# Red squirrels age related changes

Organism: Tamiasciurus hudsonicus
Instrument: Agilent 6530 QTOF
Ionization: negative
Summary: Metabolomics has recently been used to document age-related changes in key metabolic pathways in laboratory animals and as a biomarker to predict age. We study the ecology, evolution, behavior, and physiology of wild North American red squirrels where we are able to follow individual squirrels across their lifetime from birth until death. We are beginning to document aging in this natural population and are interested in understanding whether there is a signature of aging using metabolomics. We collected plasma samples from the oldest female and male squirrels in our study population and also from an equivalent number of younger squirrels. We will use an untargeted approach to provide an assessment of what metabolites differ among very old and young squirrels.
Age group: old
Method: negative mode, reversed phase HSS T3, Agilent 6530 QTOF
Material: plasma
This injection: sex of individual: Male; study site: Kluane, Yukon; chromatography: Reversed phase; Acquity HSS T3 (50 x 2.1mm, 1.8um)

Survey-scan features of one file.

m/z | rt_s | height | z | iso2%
167.003 | 72 | 4.9e3 | - | -
223.071 | 72 | 2.8e3 | - | -
196.022 | 73 | 4.4e3 | 1 | -
164.012 | 73 | 3.5e3 | - | -
185.994 | 73 | 7.7e3 | - | -
308.097 | 73 | 5.4e3 | 1 | -
247.984 | 73 | 5.4e3 | 1 | -
288.877 | 73 | 5.2e3 | 1 | 99
240.047 | 73 | 4.6e3 | 1 | -
257.075 | 73 | 4.5e3 | - | -
187.992 | 73 | 2.6e3 | - | -
292.873 | 73 | 1.6e3 | - | -
280.059 | 74 | 3.9e3 | - | -
373.106 | 74 | 2.3e3 | - | -
164.948 | 74 | 2.3e3 | - | -
331.090 | 74 | 1.8e3 | - | -
396.115 | 74 | 1.6e3 | - | -
244.053 | 74 | 1.5e3 | - | -
288.120 | 75 | 5.6e3 | - | -
310.101 | 75 | 2.1e3 | - | -
205.034 | 75 | 1.8e3 | - | -
255.822 | 75 | 1.7e3 | - | -
381.138 | 76 | 1.6e3 | - | -
257.819 | 76 | 1.6e3 | - | -
231.093 | 76 | 2.1e3 | - | -
71.014 | 76 | 1.5e3 | - | -
335.060 | 76 | 1.5e3 | - | -
96.961 | 77 | 5.1e3 | - | -
160.061 | 77 | 3.2e3 | - | -
171.040 | 78 | 4.4e3 | - | -
190.070 | 78 | 2.5e3 | - | -
155.014 | 78 | 2.4e3 | - | -
125.020 | 78 | 2.2e3 | - | -
169.046 | 78 | 1.6e3 | - | -
218.046 | 78 | 1.4e3 | - | -
159.030 | 79 | 2.2e3 | - | -
129.020 | 79 | 1.5e3 | - | -
188.055 | 80 | 6.4e3 | - | -
316.042 | 80 | 1.8e3 | - | -
216.092 | 80 | 1.4e3 | - | -
383.122 | 80 | 1.0e4 | 1 | -
73.030 | 80 | 1.0e4 | 1 | -
238.025 | 80 | 7.8e3 | 1 | 34
216.042 | 80 | 5.6e3 | - | -
185.007 | 80 | 4.3e3 | - | -
342.057 | 80 | 3.8e3 | - | -
292.079 | 80 | 3.5e3 | - | -
360.127 | 80 | 2.8e3 | - | -
441.081 | 80 | 2.3e3 | - | -
207.050 | 80 | 1.7e3 | - | -
231.088 | 80 | 1.5e3 | - | -
248.053 | 81 | 8.8e3 | - | -
361.093 | 81 | 8.5e3 | - | -
257.028 | 81 | 6.6e3 | - | -
320.075 | 81 | 5.3e3 | - | -
306.056 | 81 | 4.2e3 | 1 | -
300.017 | 81 | 3.6e3 | - | -
407.084 | 81 | 1.6e3 | - | -
99.009 | 81 | 1.4e3 | - | -
285.063 | 81 | 1.4e3 | - | -
385.101 | 81 | 1.9e3 | - | -
379.090 | 81 | 1.6e3 | - | -
306.980 | 81 | 1.5e3 | - | -
231.083 | 82 | 1.4e3 | - | -
136.991 | 82 | 5.8e3 | - | -
333.094 | 83 | 6.5e3 | 1 | -
282.041 | 83 | 3.6e3 | - | -
230.997 | 83 | 2.9e3 | - | -
311.050 | 83 | 1.8e3 | - | -
324.073 | 83 | 4.0e3 | - | -
341.030 | 83 | 3.2e3 | - | -
188.050 | 83 | 1.9e3 | - | -
260.024 | 84 | 3.1e3 | - | -
611.144 | 84 | 2.1e3 | 1 | -
347.109 | 84 | 7.0e3 | 1 | -
387.024 | 85 | 1.4e3 | - | -
222.989 | 86 | 5.0e3 | - | -
162.996 | 86 | 4.1e3 | - | -
283.102 | 86 | 5.8e3 | - | -
231.053 | 86 | 2.6e3 | - | -
297.057 | 86 | 2.3e3 | - | -
230.070 | 87 | 1.8e3 | - | -
255.822 | 87 | 1.5e3 | - | -
304.058 | 87 | 2.4e3 | - | -
197.024 | 87 | 1.5e3 | - | -
199.027 | 88 | 1.5e3 | - | -
202.072 | 88 | 2.3e3 | - | -
227.071 | 89 | 1.4e3 | - | -
167.034 | 90 | 1.6e3 | - | -
312.107 | 90 | 1.4e3 | - | -
145.058 | 90 | 3.9e3 | - | -
257.077 | 90 | 2.1e3 | - | -
191.019 | 91 | 3.7e3 | - | -
191.052 | 91 | 2.8e3 | - | -
204.086 | 91 | 2.4e3 | - | -
324.092 | 91 | 1.9e3 | - | -
172.052 | 91 | 1.6e3 | - | -
164.835 | 91 | 3.7e3 | - | -
308.080 | 91 | 3.5e3 | - | -
310.147 | 91 | 3.3e3 | - | -
253.091 | 91 | 2.7e3 | - | -
139.015 | 91 | 2.5e3 | - | -
204.088 | 91 | 2.2e3 | - | -
576.280 | 91 | 2.0e3 | 1 | -
318.081 | 91 | 1.8e3 | - | -
256.115 | 92 | 7.7e3 | - | -
389.187 | 92 | 6.6e3 | 1 | -
547.328 | 92 | 3.2e3 | - | -
290.931 | 92 | 2.8e3 | - | -
219.009 | 92 | 1.9e3 | - | -
258.090 | 92 | 1.7e3 | - | -
265.989 | 92 | 1.7e3 | - | -
306.056 | 92 | 1.6e3 | - | -
418.140 | 92 | 1.6e3 | - | -
175.062 | 92 | 1.5e3 | - | -
333.053 | 92 | 1.4e3 | - | -
73.030 | 92 | 6.0e3 | - | -
191.050 | 92 | 2.6e3 | - | -
216.042 | 92 | 2.5e3 | - | -
245.059 | 93 | 2.6e3 | - | -
291.055 | 93 | 1.5e3 | - | -
133.049 | 93 | 4.7e3 | 1 | -
239.021 | 93 | 3.4e3 | - | -
464.178 | 93 | 1.7e3 | - | -
143.035 | 93 | 1.4e3 | - | -
219.005 | 94 | 1.7e3 | - | -
359.097 | 94 | 2.0e3 | - | -
207.086 | 96 | 9.4e3 | - | -
266.060 | 96 | 2.2e3 | - | -
323.096 | 96 | 1.9e3 | - | -
279.039 | 96 | 1.9e3 | - | -
172.056 | 96 | 1.4e3 | - | -
174.077 | 96 | 3.6e3 | - | -
226.073 | 96 | 2.5e3 | - | -
283.161 | 97 | 4.6e3 | 1 | -
462.239 | 97 | 3.2e3 | - | -
257.956 | 97 | 3.1e3 | - | -
292.926 | 97 | 2.6e3 | - | -
361.105 | 97 | 1.8e3 | - | -
250.036 | 97 | 1.6e3 | - | -
190.050 | 97 | 1.4e3 | - | -
255.960 | 97 | 5.0e3 | - | -
165.037 | 97 | 3.2e3 | - | -
351.076 | 97 | 2.2e3 | - | -
242.091 | 97 | 2.1e3 | - | -
177.075 | 97 | 1.7e3 | - | -
267.218 | 97 | 1.7e3 | - | -
351.147 | 97 | 1.7e3 | - | -
260.043 | 97 | 1.6e3 | - | -
188.047 | 98 | 4.6e3 | 1 | -
159.030 | 98 | 2.1e3 | - | -
162.050 | 98 | 1.9e3 | - | -
199.071 | 98 | 2.1e3 | - | -
231.076 | 100 | 4.6e3 | - | -
244.042 | 101 | 2.2e3 | - | -
164.945 | 102 | 1.9e3 | - | -
187.027 | 103 | 3.2e3 | - | -
273.073 | 104 | 3.5e3 | 1 | -
128.053 | 104 | 3.4e3 | - | -
333.039 | 104 | 3.0e3 | 1 | -
197.806 | 104 | 2.0e3 | - | -
331.113 | 104 | 1.6e3 | - | -
227.067 | 104 | 1.6e3 | - | -
300.020 | 104 | 1.5e3 | - | -
195.810 | 105 | 1.8e3 | - | -
207.085 | 108 | 3.0e3 | - | -
302.067 | 109 | 6.3e3 | - | -
393.102 | 109 | 3.5e3 | 1 | -
227.905 | 109 | 1.7e3 | - | -
142.050 | 109 | 4.3e3 | - | -
312.095 | 109 | 3.9e3 | - | -
371.121 | 110 | 4.5e3 | - | -
219.076 | 110 | 2.9e3 | - | -
203.055 | 110 | 2.6e3 | - | -
251.068 | 110 | 1.8e3 | - | -
318.061 | 111 | 1.6e3 | - | -
593.114 | 112 | 3.3e3 | 1 | 31
308.082 | 112 | 2.8e3 | - | -
292.139 | 112 | 2.5e3 | 1 | -
550.166 | 112 | 2.0e3 | - | -
557.136 | 112 | 8.3e3 | 1 | -
365.041 | 112 | 6.2e3 | 1 | -
282.084 | 112 | 5.6e3 | - | -
387.022 | 112 | 4.6e3 | 1 | -
615.094 | 112 | 2.8e3 | 1 | 42
428.127 | 112 | 1.9e3 | 1 | -
357.102 | 113 | 3.1e3 | - | -
379.086 | 113 | 2.9e3 | - | -
403.048 | 113 | 2.4e3 | 1 | -
144.066 | 113 | 1.5e3 | - | -
393.018 | 113 | 1.4e3 | - | -
129.019 | 114 | 5.9e3 | 1 | -
219.993 | 114 | 2.0e3 | - | -
197.807 | 115 | 2.0e3 | - | -
257.819 | 115 | 3.5e3 | - | -
85.030 | 116 | 1.4e3 | - | -
285.914 | 116 | 1.4e3 | - | -
259.816 | 116 | 1.4e3 | - | -
213.889 | 116 | 1.4e3 | - | -
324.073 | 117 | 5.9e3 | - | -
